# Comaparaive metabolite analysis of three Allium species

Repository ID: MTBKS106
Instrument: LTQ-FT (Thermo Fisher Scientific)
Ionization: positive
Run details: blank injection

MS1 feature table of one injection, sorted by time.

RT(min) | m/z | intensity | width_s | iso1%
47.94 | 628.219 | 1.9e4 | 23 | -
47.94 | 628.209 | 1.8e4 | 17 | -
47.94 | 776.270 | 1.5e4 | 21 | -
47.94 | 783.187 | 1.4e4 | 17 | -
47.94 | 717.249 | 1.2e4 | 38 | -
47.97 | 704.199 | 3.6e4 | 84 | -
47.97 | 686.176 | 2.0e4 | 29 | -
47.97 | 671.171 | 1.8e4 | 27 | -
47.97 | 345.283 | 1.8e4 | 36 | -
47.97 | 611.302 | 9.3e3 | 17 | -
48.00 | 309.998 | 5.4e4 | 10 | -
48.00 | 554.169 | 5.0e4 | 166 | 36
48.00 | 611.159 | 3.0e4 | 46 | -
48.00 | 798.166 | 2.4e4 | 44 | -
48.00 | 892.285 | 2.1e4 | 33 | 67
48.00 | 890.240 | 1.9e4 | 21 | -
48.00 | 236.165 | 1.4e4 | 34 | -
48.03 | 644.209 | 2.7e4 | 36 | -
48.03 | 1125.727 | 2.0e4 | 15 | -
48.03 | 668.196 | 1.4e4 | 17 | -
48.03 | 556.157 | 1.1e4 | 21 | -
48.03 | 791.219 | 1.0e4 | 15 | -
48.03 | 609.453 | 9.6e3 | 14 | -
48.07 | 1272.740 | 2.5e4 | 53 | -
48.07 | 540.147 | 1.6e4 | 13 | -
48.07 | 609.211 | 1.2e4 | 40 | -
48.07 | 718.202 | 1.2e4 | 19 | -
48.10 | 810.873 | 2.5e4 | 27 | -
48.10 | 553.264 | 2.3e4 | 34 | -
48.10 | 685.203 | 2.2e4 | 46 | -
48.10 | 891.236 | 1.6e4 | 23 | -
48.10 | 776.195 | 1.3e4 | 19 | -
48.13 | 378.040 | 6.3e4 | 243 | -
48.13 | 308.001 | 5.2e4 | 131 | -
48.13 | 470.359 | 2.6e4 | 44 | -
48.13 | 755.243 | 2.0e4 | 57 | -
48.13 | 613.156 | 1.1e4 | 10 | -
48.13 | 811.360 | 1.0e4 | 17 | -
48.16 | 464.125 | 2.8e4 | 33 | -
48.16 | 790.234 | 2.3e4 | 49 | -
48.16 | 811.387 | 1.7e4 | 31 | -
48.19 | 1123.720 | 4.6e4 | 32 | -
48.19 | 540.940 | 2.4e4 | 52 | -
48.19 | 568.184 | 2.3e4 | 59 | -
48.19 | 570.190 | 1.7e4 | 25 | -
48.23 | 776.206 | 2.2e4 | 27 | -
48.23 | 780.229 | 1.8e4 | 12 | -
48.26 | 631.193 | 2.3e4 | 12 | -
48.26 | 724.146 | 1.5e4 | 21 | -
48.26 | 378.025 | 1.5e4 | 38 | -
48.26 | 610.319 | 1.3e4 | 19 | -
48.26 | 705.196 | 1.2e4 | 17 | -
48.26 | 477.319 | 1.2e4 | 13 | -
48.26 | 810.836 | 1.1e4 | 19 | -
48.26 | 479.342 | 1.0e4 | 8 | -
48.29 | 389.113 | 4.2e4 | 44 | -
48.32 | 776.252 | 2.6e4 | 21 | -
48.32 | 889.238 | 2.2e4 | 48 | -
48.32 | 818.417 | 2.0e4 | 42 | -
48.32 | 629.205 | 2.0e4 | 11 | -
48.32 | 668.155 | 1.5e4 | 15 | -
48.32 | 687.172 | 1.4e4 | 10 | -
48.35 | 311.995 | 2.5e4 | 46 | -
48.35 | 812.424 | 2.5e4 | 85 | -
48.35 | 538.141 | 2.3e4 | 82 | -
48.35 | 1255.541 | 2.0e4 | 31 | -
48.39 | 477.326 | 3.7e4 | 23 | -
48.39 | 810.939 | 3.1e4 | 8 | 55
48.39 | 708.170 | 2.1e4 | 44 | -
48.39 | 463.113 | 1.5e4 | 21 | -
48.39 | 629.185 | 1.4e4 | 31 | -
48.39 | 1124.759 | 1.0e4 | 10 | -
48.42 | 810.373 | 2.8e4 | 104 | -
48.42 | 716.260 | 1.1e4 | 21 | -
48.45 | 610.242 | 3.2e4 | 59 | -
48.45 | 810.890 | 3.0e4 | 19 | -
48.45 | 717.217 | 2.3e4 | 107 | -
48.45 | 742.178 | 2.1e4 | 33 | -
48.45 | 642.201 | 2.0e4 | 38 | -
48.45 | 930.231 | 1.7e4 | 12 | -
48.45 | 815.198 | 1.6e4 | 19 | -
48.48 | 777.220 | 2.7e4 | 40 | -
48.48 | 465.122 | 2.1e4 | 84 | -
48.48 | 777.202 | 1.3e4 | 33 | -
48.51 | 850.278 | 1.4e4 | 19 | -
48.54 | 382.030 | 3.9e4 | 120 | -
48.54 | 668.165 | 2.4e4 | 88 | -
48.58 | 381.036 | 5.8e4 | 23 | -
48.58 | 999.296 | 2.3e4 | 15 | -
48.58 | 864.293 | 1.4e4 | 38 | -
48.61 | 461.331 | 2.7e4 | 69 | -
48.61 | 266.233 | 1.9e4 | 31 | -
48.61 | 816.989 | 1.6e4 | 12 | -
48.61 | 668.196 | 1.0e4 | 10 | -
48.64 | 716.247 | 3.3e4 | 57 | -
48.64 | 703.189 | 2.4e4 | 23 | -
48.64 | 554.187 | 2.1e4 | 19 | -
48.64 | 892.285 | 2.1e4 | 12 | -
48.64 | 465.122 | 1.9e4 | 15 | -
48.64 | 469.345 | 1.2e4 | 10 | -
48.64 | 235.167 | 1.1e4 | 19 | -
48.67 | 308.001 | 6.1e4 | 52 | -
48.67 | 519.130 | 2.7e4 | 19 | -
48.67 | 684.260 | 2.1e4 | 25 | -
48.67 | 553.598 | 1.5e4 | 14 | -
48.70 | 249.206 | 2.8e4 | 23 | -
48.70 | 464.125 | 2.8e4 | 23 | -
48.74 | 371.102 | 5.4e4 | 40 | -
48.77 | 1141.665 | 2.4e4 | 23 | -
48.77 | 718.214 | 2.0e4 | 132 | -
48.77 | 1124.761 | 1.7e4 | 23 | -
48.77 | 810.336 | 1.6e4 | 15 | 76
48.77 | 705.227 | 1.4e4 | 35 | -
48.77 | 463.115 | 9.5e3 | 19 | -
48.80 | 628.185 | 4.0e4 | 103 | -
48.80 | 1254.545 | 3.6e4 | 65 | -
48.80 | 667.234 | 2.7e4 | 75 | -
48.80 | 477.327 | 2.5e4 | 36 | -
48.80 | 371.157 | 1.8e4 | 27 | -
48.83 | 611.181 | 2.0e4 | 13 | -
48.83 | 1139.619 | 1.1e4 | 13 | -
48.87 | 378.040 | 6.2e4 | 25 | -
48.87 | 687.198 | 3.2e4 | 8 | -
48.87 | 465.135 | 2.7e4 | 108 | -
48.87 | 756.246 | 1.9e4 | 11 | -
48.87 | 790.271 | 1.6e4 | 19 | -
48.87 | 371.093 | 1.0e4 | 17 | -
48.90 | 687.173 | 2.5e4 | 13 | -
48.90 | 708.172 | 2.1e4 | 35 | -
48.90 | 630.204 | 1.8e4 | 34 | -
48.90 | 811.390 | 1.8e4 | 21 | -
48.93 | 309.998 | 5.0e4 | 56 | -
48.93 | 464.125 | 3.0e4 | 34 | -
48.93 | 463.143 | 2.8e4 | 73 | -
48.93 | 556.166 | 1.9e4 | 122 | -
48.93 | 742.183 | 1.8e4 | 35 | -
48.96 | 810.456 | 2.3e4 | 31 | -
48.96 | 520.146 | 2.2e4 | 34 | -
48.96 | 465.122 | 2.0e4 | 9 | -
48.96 | 743.210 | 1.5e4 | 27 | -
48.96 | 705.197 | 1.5e4 | 25 | -
48.96 | 716.260 | 1.4e4 | 25 | -
48.96 | 686.207 | 1.2e4 | 29 | -
48.99 | 817.263 | 1.7e4 | 67 | -
49.02 | 309.998 | 5.5e4 | 14 | -
49.02 | 371.102 | 5.4e4 | 23 | -
49.02 | 538.158 | 3.0e4 | 38 | -
49.02 | 280.249 | 2.5e4 | 25 | -
49.02 | 553.598 | 1.3e4 | 10 | -
49.02 | 685.262 | 1.3e4 | 37 | -
49.05 | 810.438 | 3.8e4 | 52 | -
49.05 | 553.264 | 2.9e4 | 35 | -
49.05 | 818.418 | 2.5e4 | 39 | -
49.05 | 717.216 | 2.1e4 | 19 | -
49.05 | 924.300 | 1.8e4 | 21 | -
49.05 | 613.156 | 1.6e4 | 23 | -
49.05 | 668.229 | 1.6e4 | 19 | -
49.05 | 198.185 | 1.4e4 | 29 | -
49.09 | 593.215 | 4.4e4 | 202 | -
49.09 | 556.183 | 2.9e4 | 37 | -
49.09 | 741.173 | 2.1e4 | 12 | -
49.09 | 1000.295 | 1.9e4 | 17 | -
49.09 | 519.195 | 1.7e4 | 8 | -
49.09 | 743.180 | 1.6e4 | 41 | -
49.09 | 465.121 | 1.5e4 | 12 | -
49.12 | 382.030 | 3.7e4 | 27 | -
49.12 | 685.176 | 3.5e4 | 104 | -
49.12 | 378.021 | 1.8e4 | 90 | -
49.12 | 811.379 | 1.5e4 | 21 | -
49.12 | 629.184 | 1.2e4 | 34 | -
49.15 | 745.193 | 2.1e4 | 15 | -
49.15 | 897.632 | 2.1e4 | 44 | -
49.15 | 864.237 | 1.5e4 | 23 | -
49.15 | 1273.750 | 1.5e4 | 21 | -
49.18 | 1495.681 | 2.3e4 | 8 | -
49.18 | 1003.254 | 1.9e4 | 14 | -
49.18 | 701.400 | 1.6e4 | 15 | -
49.18 | 777.208 | 1.3e4 | 17 | -
49.22 | 777.220 | 3.4e4 | 94 | -
49.22 | 461.331 | 3.1e4 | 48 | -
49.22 | 595.157 | 2.2e4 | 19 | -
49.22 | 1101.741 | 9.3e3 | 19 | -
49.25 | 611.278 | 2.4e4 | 56 | -
49.25 | 811.443 | 1.9e4 | 31 | -
49.25 | 593.149 | 1.8e4 | 84 | -
49.25 | 307.995 | 1.3e4 | 27 | -
49.28 | 540.147 | 2.1e4 | 12 | -
49.28 | 376.025 | 1.5e4 | 111 | -
49.28 | 868.265 | 1.2e4 | 11 | -
49.31 | 382.030 | 4.0e4 | 58 | -
49.31 | 609.240 | 3.4e4 | 361 | -
49.31 | 570.829 | 1.8e4 | 10 | -
49.31 | 687.173 | 1.6e4 | 17 | -
49.35 | 818.918 | 2.3e4 | 17 | -
49.35 | 628.217 | 2.3e4 | 8 | -
49.35 | 717.216 | 1.8e4 | 17 | -
49.35 | 668.194 | 1.3e4 | 21 | -
49.35 | 703.242 | 1.0e4 | 14 | -
49.38 | 519.133 | 2.6e4 | 63 | -
49.38 | 778.250 | 1.9e4 | 62 | -
